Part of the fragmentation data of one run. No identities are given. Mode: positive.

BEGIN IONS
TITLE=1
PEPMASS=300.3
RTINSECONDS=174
93.7 53
105.0 41
109.1 53
120.3 41
140.1 43
145.9 43
167.1 57
180.0 46
187.1 45
189.1 44
207.7 40
213.1 52
215.0 44
219.1 72
219.1 49
220.1 71
221.1 44
229.1 42
231.2 50
235.2 79
238.1 47
238.9 40
240.2 44
257.2 43
260.1 42
260.2 41
263.7 44
264.1 59
279.0 55
289.1 42
298.0 44
298.1 45
298.3 45
300.1 47
300.2 47
300.3 999
END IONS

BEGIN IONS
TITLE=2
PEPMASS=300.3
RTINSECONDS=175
112.1 60
113.0 77
140.1 102
143.1 63
163.0 71
163.1 71
165.0 60
171.0 62
171.1 108
179.1 63
180.0 65
188.1 90
198.1 65
207.1 68
209.1 81
211.0 80
219.1 81
220.1 240
221.1 72
223.1 68
226.1 66
257.2 60
257.5 81
258.0 69
264.0 65
264.2 66
275.2 65
283.0 65
283.1 87
284.2 80
291.8 68
292.3 62
300.2 96
300.3 999
300.3 87
300.4 62
END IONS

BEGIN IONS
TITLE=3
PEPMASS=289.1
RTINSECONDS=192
47.0 33
105.1 33
116.1 33
122.1 32
133.1 47
143.1 34
145.0 39
147.1 32
155.0 32
162.1 33
172.1 36
181.1 74
183.1 36
191.1 36
191.1 34
205.0 32
205.1 36
208.1 39
210.0 42
220.9 35
227.2 43
229.1 150
231.1 33
234.1 42
239.1 34
241.1 33
243.1 36
243.2 36
245.1 39
252.2 36
255.1 42
258.1 43
269.1 39
270.1 38
287.1 48
289.1 999
END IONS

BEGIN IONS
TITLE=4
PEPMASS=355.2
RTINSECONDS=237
131.5 70
207.1 49
216.9 53
219.1 53
229.1 45
231.1 57
236.1 50
249.0 58
254.1 49
257.9 53
265.1 59
274.1 55
279.1 54
279.2 110
295.2 68
296.2 44
299.6 54
301.2 45
313.2 43
313.3 45
314.9 46
315.9 46
331.9 52
339.2 57
353.2 43
353.2 32
353.3 37
355.2 999
355.3 36
END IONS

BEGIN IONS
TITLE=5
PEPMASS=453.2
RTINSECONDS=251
178.9 57
183.0 67
245.1 48
289.9 57
297.1 49
307.1 48
332.2 52
334.1 64
350.1 69
356.2 48
390.9 50
391.2 63
391.6 79
399.6 75
418.2 53
430.1 57
453.2 999
END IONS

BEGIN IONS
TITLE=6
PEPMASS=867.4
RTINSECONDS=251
150.1 43
195.1 48
245.1 42
365.2 42
413.2 45
437.2 118
453.2 999
454.2 349
455.2 182
456.2 49
491.3 45
493.9 45
513.3 43
573.7 45
601.3 56
622.7 43
624.9 48
657.0 48
712.8 50
732.7 57
760.8 47
771.7 42
END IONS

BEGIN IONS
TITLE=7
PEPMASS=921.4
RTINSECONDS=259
134.0 737
163.1 868
165.1 639
187.1 655
215.2 802
226.9 639
352.1 819
422.2 590
454.3 884
487.2 655
497.2 720
536.2 688
606.8 639
612.8 573
654.8 639
679.3 999
687.4 704
688.2 720
702.8 639
784.3 688
788.9 704
790.0 639
797.2 606
820.7 688
872.5 590
921.4 508
END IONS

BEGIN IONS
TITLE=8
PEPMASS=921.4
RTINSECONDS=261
133.0 487
134.0 487
261.1 537
308.9 500
314.2 450
333.0 575
343.1 462
384.9 637
416.1 537
439.2 437
484.3 500
527.3 649
566.0 500
566.0 649
580.8 437
600.2 450
613.3 475
618.3 475
619.3 437
629.4 425
643.9 549
663.3 637
668.8 450
678.0 999
738.1 487
790.0 674
852.0 549
902.9 450
918.4 387
921.4 300
END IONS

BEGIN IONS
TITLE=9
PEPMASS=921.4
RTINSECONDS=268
145.1 698
184.1 575
227.0 520
269.0 643
271.2 547
282.1 575
302.1 588
316.2 520
343.1 424
373.1 630
373.2 506
419.2 561
447.8 712
449.2 479
457.2 534
566.0 479
592.0 588
594.6 588
649.3 520
658.4 739
679.0 356
700.7 643
790.0 999
795.1 479
798.3 547
819.2 575
857.9 561
869.3 588
917.8 575
918.5 493
921.4 616
END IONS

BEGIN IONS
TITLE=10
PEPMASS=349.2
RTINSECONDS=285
46.9 67
67.7 65
117.1 55
128.1 42
136.1 42
143.1 58
144.1 37
146.1 47
155.0 46
158.9 46
179.1 39
193.1 42
200.6 43
203.0 51
203.1 38
212.1 36
222.3 38
229.1 48
233.1 42
259.9 37
265.1 40
289.1 39
327.2 42
347.1 35
349.2 999
END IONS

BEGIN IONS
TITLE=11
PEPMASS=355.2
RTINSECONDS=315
93.1 34
105.1 37
108.1 35
117.1 36
142.9 34
186.0 41
187.0 46
188.1 36
190.4 30
191.1 32
198.1 34
215.1 33
226.1 28
229.1 30
237.1 30
261.2 44
262.5 44
275.2 34
286.9 28
288.9 39
297.2 33
297.2 28
316.1 30
320.2 31
329.1 28
330.3 31
335.2 64
336.2 33
339.2 56
351.9 33
352.5 28
353.2 32
355.2 101
355.2 999
355.3 30
355.6 25
END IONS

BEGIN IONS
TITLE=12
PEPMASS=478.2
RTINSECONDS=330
117.1 13
125.1 15
173.1 18
187.1 16
194.1 15
205.1 17
229.1 13
268.9 14
279.1 12
279.7 15
305.9 13
307.2 13
331.2 17
356.1 14
369.1 14
371.3 15
375.2 13
390.9 15
390.9 16
392.6 16
415.8 14
425.3 14
452.0 18
453.2 15
456.1 14
474.1 18
476.3 19
478.1 16
478.2 999
478.3 13
478.4 17
END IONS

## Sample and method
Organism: Cyanobacteria
Instrument: maXis
Preparation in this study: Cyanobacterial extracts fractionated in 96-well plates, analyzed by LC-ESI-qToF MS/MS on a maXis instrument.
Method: LC-ESI-qToF MS/MS, maXis
Title: Cyanobacteria
Repository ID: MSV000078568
